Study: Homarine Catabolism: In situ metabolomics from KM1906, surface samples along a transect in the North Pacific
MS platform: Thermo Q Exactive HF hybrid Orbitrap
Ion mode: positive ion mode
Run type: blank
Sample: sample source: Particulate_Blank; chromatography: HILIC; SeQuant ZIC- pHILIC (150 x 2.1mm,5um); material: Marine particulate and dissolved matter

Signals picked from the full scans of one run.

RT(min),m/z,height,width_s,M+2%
10.04,194.070,3.6e4,33,-
10.04,142.004,3.2e4,15,-
10.06,284.048,3.8e4,6,-
10.07,424.264,4.5e4,8,-
10.07,159.031,4.5e4,14,-
10.09,153.984,1.3e5,46,-
10.09,178.123,9.0e4,20,-
10.09,290.269,3.5e4,7,-
10.10,158.981,4.3e4,21,-
10.10,241.155,3.9e4,9,-
10.12,236.149,1.2e5,12,-
10.12,576.565,5.9e4,9,-
10.12,181.012,5.5e4,22,-
10.12,185.031,4.4e4,6,-
10.14,128.983,5.3e4,29,-
10.14,227.148,4.9e4,17,-
10.14,605.563,4.7e4,9,-
10.14,160.018,3.2e4,8,-
10.15,763.025,5.5e4,6,-
10.15,114.111,2.9e4,5,-
10.17,112.062,9.5e4,11,-
10.17,147.100,7.0e4,16,-
10.17,687.564,5.3e4,15,-
10.18,504.049,5.7e4,17,-
10.18,170.027,4.3e4,9,-
10.18,366.049,3.6e4,6,-
10.18,236.113,3.4e4,9,-
10.18,97.040,2.9e4,14,-
10.20,469.560,7.7e4,13,-
10.20,876.070,5.2e4,5,-
10.20,105.091,4.5e4,12,-
10.20,420.051,4.4e4,15,-
10.20,117.991,4.4e4,5,-
10.20,97.992,3.4e4,5,-
10.21,288.933,4.7e4,7,-
10.21,142.052,4.6e4,13,-
10.21,130.980,4.0e4,10,-
10.21,135.102,3.9e4,6,-
10.21,64.017,3.2e4,7,-
10.23,212.074,7.1e4,40,-
10.23,607.560,5.6e4,24,-
10.23,216.096,4.9e4,22,-
10.24,149.109,9.1e4,21,-
10.24,717.561,8.8e4,8,-
10.24,77.039,3.8e4,119,-
10.24,421.050,3.5e4,8,-
10.24,341.009,3.4e4,10,-
10.24,454.043,3.0e4,6,-
10.26,221.957,3.9e4,20,-
10.26,145.001,3.2e4,8,-
10.27,399.042,3.3e4,6,-
10.29,193.090,6.6e4,9,-
10.29,292.014,5.2e4,11,-
10.30,90.092,4.0e4,24,-
10.30,208.128,3.5e4,9,-
10.32,504.013,5.9e4,9,-
10.32,227.260,5.8e4,22,-
10.32,279.159,5.4e4,17,-
10.33,157.134,5.2e4,10,-
10.33,223.097,4.7e4,5,-
10.33,345.003,4.6e4,5,-
10.33,74.061,4.5e4,10,-
10.35,104.108,4.8e4,16,-
10.36,157.170,6.9e4,10,-
10.36,870.080,6.3e4,11,-
10.36,165.961,5.7e4,26,-
10.36,265.930,4.6e4,25,-
10.38,234.041,8.4e4,54,-
10.38,607.560,8.0e4,7,-
10.38,686.566,6.5e4,5,-
10.38,200.008,4.4e4,6,-
10.39,362.555,7.0e4,18,-
10.39,743.563,5.7e4,13,-
10.39,96.045,4.3e4,19,-
10.39,180.160,4.2e4,23,-
10.39,107.071,4.1e4,5,-
10.39,396.046,4.0e4,15,-
10.39,122.097,3.9e4,5,-
10.41,793.571,5.3e4,8,-
10.41,226.053,5.2e4,5,-
10.41,419.053,4.3e4,11,-
10.41,123.908,3.2e4,18,-
10.42,817.076,7.2e4,59,-
10.42,608.559,6.9e4,24,-
10.42,684.569,5.1e4,8,-
10.42,292.928,4.4e4,13,-
10.42,93.041,4.2e4,6,-
10.42,217.089,4.0e4,19,-
10.44,284.048,4.3e4,18,-
10.45,475.551,1.2e5,5,-
10.45,602.068,7.8e4,17,-
10.45,605.563,7.7e4,5,-
10.45,167.958,5.6e4,42,-
10.45,149.060,5.4e4,17,-
10.45,451.046,4.3e4,7,-
10.47,265.177,1.0e5,15,-
10.47,875.073,8.7e4,12,-
10.47,504.048,6.6e4,18,-
10.47,529.553,6.0e4,14,-
10.47,604.565,4.8e4,7,-
